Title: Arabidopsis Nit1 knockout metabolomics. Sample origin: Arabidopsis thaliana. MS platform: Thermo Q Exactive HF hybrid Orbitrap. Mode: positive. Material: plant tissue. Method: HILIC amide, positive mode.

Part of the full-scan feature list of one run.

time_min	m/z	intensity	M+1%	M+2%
5.65	515.2245	6.5e5	23	-
5.66	102.1279	2.7e6	-	-
5.66	190.0977	1.9e6	9	-
5.66	379.1425	7.8e5	22	-
5.66	584.2343	6.2e5	-	-
5.66	517.2035	5.7e5	28	-
5.66	275.1106	5.4e5	-	-
5.66	268.1039	9.6e5	13	-
5.66	430.1569	8.4e5	-	-
5.66	219.1529	7.5e5	-	-
5.67	118.0655	1.8e6	-	-
5.67	120.1021	1.5e6	-	-
5.67	140.1553	6.3e5	-	-
5.68	118.0864	9.7e5	9	-
5.68	452.1300	8.8e5	24	-
5.68	223.0941	6.1e5	-	-
5.69	479.1894	2.0e6	27	-
5.69	129.1023	1.8e6	-	-
5.69	495.1839	9.8e5	35	-
5.69	527.1381	7.6e5	26	-
5.69	614.2451	6.0e5	31	-
5.70	457.2073	2.9e6	29	3
5.70	388.1613	9.9e5	20	-
5.70	490.2289	9.5e5	24	-
5.70	439.1968	8.4e5	46	-
5.70	115.0868	7.9e5	-	-
5.70	191.1432	1.1e6	13	-
5.70	208.0640	8.1e5	-	-
5.70	474.2339	5.8e5	30	-
5.70	522.1823	5.2e5	27	-
5.71	74.0602	3.0e6	-	-
5.71	103.0616	9.1e5	-	-
5.71	516.1804	7.0e5	31	-
5.71	237.1125	6.9e5	-	-
5.71	436.2236	5.5e5	27	-
5.71	364.0863	5.2e5	-	-
5.72	120.1021	1.9e6	7	-
5.72	114.0373	1.8e6	-	-
5.72	163.0397	1.0e6	-	-
5.72	414.1399	7.2e5	22	-
5.73	454.2287	9.9e5	17	-
5.73	374.2178	7.7e5	-	-
5.73	360.1656	5.5e5	-	-
5.73	133.0511	5.4e5	-	-
5.74	398.2025	7.6e5	-	-
5.74	114.0663	5.1e5	-	-
5.74	374.0764	4.9e6	15	12
5.74	422.0612	1.4e6	15	-
5.74	130.0686	1.2e6	-	-
5.74	294.1009	9.8e5	9	-
5.74	81.0216	7.5e5	-	-
5.74	81.0231	5.2e5	-	-
5.75	616.0863	2.9e6	21	16
5.75	163.0401	2.3e6	-	-
5.75	114.0374	2.2e6	8	-
5.75	118.0652	2.2e6	-	-
5.75	82.0652	1.5e6	-	-
5.75	309.0829	9.8e5	-	-
5.75	87.0264	9.7e5	-	-
5.75	504.1572	9.0e5	17	-
5.75	212.0591	6.1e5	-	-
5.75	85.5241	6.0e5	-	-
5.75	134.0436	5.7e5	-	-
5.75	209.1540	5.3e5	-	-
5.76	272.1131	4.0e6	15	-
5.76	113.0710	1.7e6	-	-
5.76	160.0759	1.4e6	12	23
5.76	178.0358	5.8e5	-	-
5.77	137.0269	3.6e6	4	5
5.77	119.0163	1.1e6	-	-
5.77	625.1768	5.2e5	31	-
5.79	366.1762	3.2e6	16	-
5.79	133.0800	8.3e5	-	-
5.80	388.1462	4.6e6	16	7
5.80	387.1259	3.2e6	13	7
5.80	401.1414	2.9e6	-	-
5.80	852.5596	2.4e6	43	14
5.80	181.0353	2.3e6	-	-
5.80	365.0703	2.2e6	15	-
5.80	119.0527	2.0e6	-	-
5.80	835.5329	1.4e6	44	-
5.80	85.7701	8.4e5	-	-
5.80	595.4725	7.2e5	41	-
5.80	404.1555	4.2e6	19	3
5.80	850.5448	2.4e6	52	-
5.80	225.0760	2.1e6	16	-
5.80	631.2769	2.0e6	43	20
5.80	833.5181	1.3e6	54	-
5.80	470.2866	1.1e6	26	-
5.80	235.1191	8.7e5	-	-
5.80	334.1556	8.3e5	21	-
5.80	276.1346	6.1e5	-	-
5.82	553.3491	6.7e5	31	-
5.82	205.1226	5.7e5	-	-
5.83	338.1238	1.7e6	16	-
5.83	500.1767	1.5e6	20	-
5.83	355.1181	1.2e6	24	-
5.83	129.1023	1.1e6	-	-
5.83	499.1692	7.9e5	-	-
5.83	130.0653	7.3e5	14	-
5.83	571.3591	6.0e5	27	-
5.83	490.2290	5.9e5	25	-
5.83	403.1176	5.6e5	20	-
5.83	468.1508	5.3e5	-	-
5.83	263.1792	5.2e5	8	-
5.84	226.1077	7.7e5	12	-
5.84	88.0758	2.8e6	-	-
5.84	161.0922	2.6e6	5	-
5.84	152.0741	1.6e6	-	-
5.84	522.1589	1.2e6	25	4
5.84	144.0657	7.1e5	-	-
5.84	312.1081	6.7e5	18	-
5.85	380.0979	5.5e5	21	-
5.86	538.1470	5.2e5	-	-
5.87	265.1186	5.9e5	-	-
5.88	385.1247	1.6e6	-	-
5.88	339.0716	1.1e6	-	-
5.88	273.1085	6.2e5	-	-
5.88	134.0636	1.6e6	-	-
5.88	339.1080	1.2e6	18	-
5.88	129.1024	1.0e6	9	-
5.88	314.0922	9.2e5	10	-
5.88	501.1877	5.9e5	23	-
5.88	296.1167	5.2e5	-	-
5.90	102.1279	2.3e6	-	-
5.90	310.0780	5.7e5	18	-
5.92	66.1280	1.2e6	-	-
5.92	172.0970	7.9e5	6	-
5.92	214.0802	6.8e5	-	-
5.92	60.0559	6.3e5	-	-
5.92	430.2078	5.6e5	19	-
5.92	66.1291	5.2e5	-	-
5.92	433.1135	2.6e6	23	5
5.92	287.0553	1.4e6	15	-
5.93	552.2085	3.0e6	30	-
5.93	144.9823	2.9e6	4	38
5.93	358.1497	2.2e6	16	-
5.93	617.1484	1.1e6	29	-
5.93	420.1665	5.3e5	-	-
5.93	371.1454	5.2e5	-	-
5.94	398.1849	3.2e6	17	6
5.95	163.1330	2.3e6	-	-
5.95	118.0653	2.0e6	-	-
5.95	214.1020	7.8e5	-	-
5.95	354.1764	4.3e6	14	-
5.95	340.0794	3.4e6	-	-
5.95	379.0431	3.2e6	14	5
5.95	219.1163	1.9e6	13	-
5.95	393.1161	9.5e5	-	-
5.96	325.1398	6.6e5	29	-
5.96	342.1044	5.4e5	-	-
5.97	147.0442	3.1e6	12	-
5.97	344.1029	1.5e6	-	-
5.97	147.0475	1.4e6	-	-
5.97	165.0583	1.3e6	-	-
5.97	350.0873	9.8e5	23	-
5.97	367.1145	6.4e5	-	-
5.97	398.1147	6.1e5	-	-
5.97	421.1047	6.0e5	-	-
5.97	323.0768	5.2e5	-	-
5.98	383.1276	3.5e6	19	-
5.98	381.1120	2.5e6	14	-
5.98	119.0493	1.7e6	6	-
5.98	312.1082	1.6e6	15	-
5.98	366.1010	1.5e6	-	-
5.98	91.0544	1.5e6	6	-
5.98	365.0932	1.2e6	-	-
5.98	179.0706	6.4e5	-	-
5.98	221.0846	5.3e5	-	-
5.98	500.1554	3.0e6	21	-
5.98	496.1061	2.5e6	17	-
5.98	118.0653	2.5e6	-	-
5.98	479.0795	2.4e6	21	-
5.98	558.1909	1.1e6	-	-
5.98	219.0591	9.0e5	-	-
5.98	99.7784	8.5e5	-	-
5.98	380.1041	8.4e5	-	-
5.98	396.1371	6.5e5	-	-
5.98	132.0809	6.1e5	-	-
5.98	245.1864	6.0e5	-	-
5.98	99.7805	5.5e5	-	-
5.99	236.1396	1.1e6	-	-
5.99	448.2025	1.1e6	-	-
6.00	377.1460	2.7e6	27	-
6.00	418.1918	2.0e6	34	-
6.00	299.0700	1.4e6	-	-
6.00	207.0503	1.4e6	-	-
6.00	528.1806	1.1e6	-	-
6.00	207.0472	7.5e5	-	-
6.00	185.0712	6.0e5	-	-
6.00	366.1276	5.7e5	-	-
6.00	470.1452	4.5e6	30	4
6.00	483.1221	3.6e6	17	9
6.00	449.0690	3.0e6	19	5
6.00	498.1700	2.0e6	23	-
6.00	351.1016	1.9e6	24	-
6.00	189.0484	1.6e6	-	-
6.00	174.0374	1.3e6	-	-
6.00	117.0574	1.0e6	-	-
6.00	162.0374	1.0e6	-	-
